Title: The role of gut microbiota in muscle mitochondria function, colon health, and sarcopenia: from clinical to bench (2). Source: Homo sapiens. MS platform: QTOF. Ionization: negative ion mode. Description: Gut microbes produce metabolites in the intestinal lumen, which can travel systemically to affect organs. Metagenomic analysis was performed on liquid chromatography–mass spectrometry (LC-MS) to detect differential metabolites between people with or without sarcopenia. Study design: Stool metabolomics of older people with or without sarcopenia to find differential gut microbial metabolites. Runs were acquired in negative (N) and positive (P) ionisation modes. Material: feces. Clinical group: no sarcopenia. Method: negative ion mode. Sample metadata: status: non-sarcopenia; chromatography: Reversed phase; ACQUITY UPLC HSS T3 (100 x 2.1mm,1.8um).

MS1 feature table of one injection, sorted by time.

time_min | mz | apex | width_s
5.88 | 387.184 | 2.8e2 | 2
5.88 | 346.056 | 8.9e2 | 4
5.89 | 603.248 | 3.8e2 | 2
5.90 | 339.180 | 7.8e2 | 15
5.90 | 201.834 | 5.1e2 | 24
5.90 | 576.400 | 3.9e2 | 2
5.90 | 327.181 | 3.2e2 | 3
5.91 | 178.834 | 5.2e2 | 72
5.91 | 409.259 | 4.4e2 | 4
5.91 | 198.907 | 3.6e2 | 7
5.92 | 477.332 | 1.1e3 | 4
5.92 | 259.816 | 1.0e3 | 25
5.92 | 441.246 | 3.9e2 | 6
5.92 | 425.253 | 3.8e2 | 31
5.92 | 427.232 | 3.3e2 | 8
5.93 | 455.264 | 9.2e2 | 7
5.93 | 453.248 | 6.7e2 | 48
5.93 | 414.229 | 4.7e2 | 2
5.93 | 605.229 | 4.6e2 | 2
5.93 | 255.159 | 3.7e2 | 5
5.93 | 224.826 | 3.6e2 | 4
5.93 | 587.218 | 3.4e2 | 3
5.93 | 170.887 | 3.2e2 | 3
5.93 | 243.160 | 2.7e2 | 4
5.94 | 609.327 | 1.5e3 | 4
5.94 | 451.231 | 3.9e2 | 13
5.94 | 245.895 | 3.4e2 | 2
5.94 | 981.015 | 2.9e2 | 6
5.94 | 203.832 | 2.6e2 | 6
5.95 | 143.866 | 5.7e2 | 47
5.95 | 194.956 | 3.9e2 | 3
5.96 | 363.941 | 3.6e2 | 17
5.96 | 163.076 | 3.6e2 | 2
5.96 | 78.960 | 3.0e2 | 12
5.97 | 609.243 | 3.4e2 | 3
5.97 | 222.830 | 3.1e2 | 6
5.98 | 579.269 | 9.5e2 | 3
5.98 | 983.990 | 3.5e2 | 54
5.98 | 283.191 | 1.2e3 | 3
5.98 | 397.168 | 7.2e2 | 5
5.98 | 402.143 | 6.5e2 | 3
5.98 | 386.175 | 5.5e2 | 3
5.98 | 390.089 | 4.4e2 | 2
5.98 | 241.145 | 3.1e2 | 10
5.99 | 429.247 | 4.3e2 | 16
5.99 | 360.072 | 3.1e2 | 3
6.00 | 633.310 | 5.1e2 | 3
6.00 | 158.847 | 3.2e2 | 10
6.01 | 417.922 | 1.6e3 | 3
6.01 | 419.920 | 1.5e3 | 3
6.01 | 320.077 | 1.4e3 | 3
6.01 | 299.113 | 1.1e3 | 6
6.01 | 371.074 | 6.8e2 | 3
6.01 | 605.227 | 5.3e2 | 4
6.01 | 421.917 | 4.5e2 | 2
6.02 | 526.264 | 1.1e3 | 3
6.02 | 499.245 | 1.0e3 | 3
6.02 | 464.300 | 8.4e2 | 3
6.02 | 293.058 | 4.8e2 | 2
6.03 | 525.304 | 3.0e2 | 14
6.03 | 437.253 | 7.1e2 | 25
6.03 | 421.258 | 5.0e2 | 21
6.04 | 397.204 | 1.5e3 | 4
6.04 | 394.243 | 3.9e2 | 4
6.04 | 407.207 | 3.6e2 | 14
6.04 | 469.279 | 2.7e2 | 6
6.05 | 330.086 | 1.4e3 | 3
6.05 | 389.985 | 1.0e3 | 3
6.05 | 239.092 | 5.1e2 | 3
6.05 | 343.212 | 4.9e2 | 8
6.05 | 327.112 | 4.8e2 | 3
6.05 | 365.059 | 3.7e2 | 2
6.05 | 525.226 | 3.4e2 | 2
6.05 | 512.285 | 3.4e2 | 2
6.06 | 167.144 | 1.4e3 | 3
6.06 | 356.006 | 1.3e3 | 3
6.06 | 391.982 | 1.1e3 | 3
6.06 | 314.118 | 8.7e2 | 3
6.06 | 325.201 | 6.5e2 | 15
6.07 | 414.230 | 3.2e2 | 4
6.07 | 186.121 | 3.1e2 | 8
6.07 | 331.139 | 6.7e2 | 3
6.07 | 443.256 | 5.4e2 | 4
6.07 | 423.237 | 3.6e2 | 4
6.08 | 447.274 | 6.3e2 | 4
6.08 | 438.095 | 4.7e2 | 3
6.08 | 224.826 | 2.5e2 | 4
6.09 | 457.278 | 4.8e2 | 19
6.09 | 468.259 | 3.6e2 | 2
6.09 | 399.237 | 3.5e2 | 5
6.09 | 256.822 | 2.9e2 | 4
6.10 | 268.954 | 3.4e2 | 7
6.10 | 173.013 | 3.2e2 | 8
6.11 | 495.331 | 1.5e3 | 4
6.11 | 471.287 | 7.9e2 | 3
6.11 | 371.243 | 4.6e2 | 11
6.11 | 385.221 | 4.4e2 | 26
6.12 | 192.958 | 9.2e2 | 40
6.12 | 341.196 | 9.2e2 | 7
6.12 | 351.180 | 3.6e2 | 10
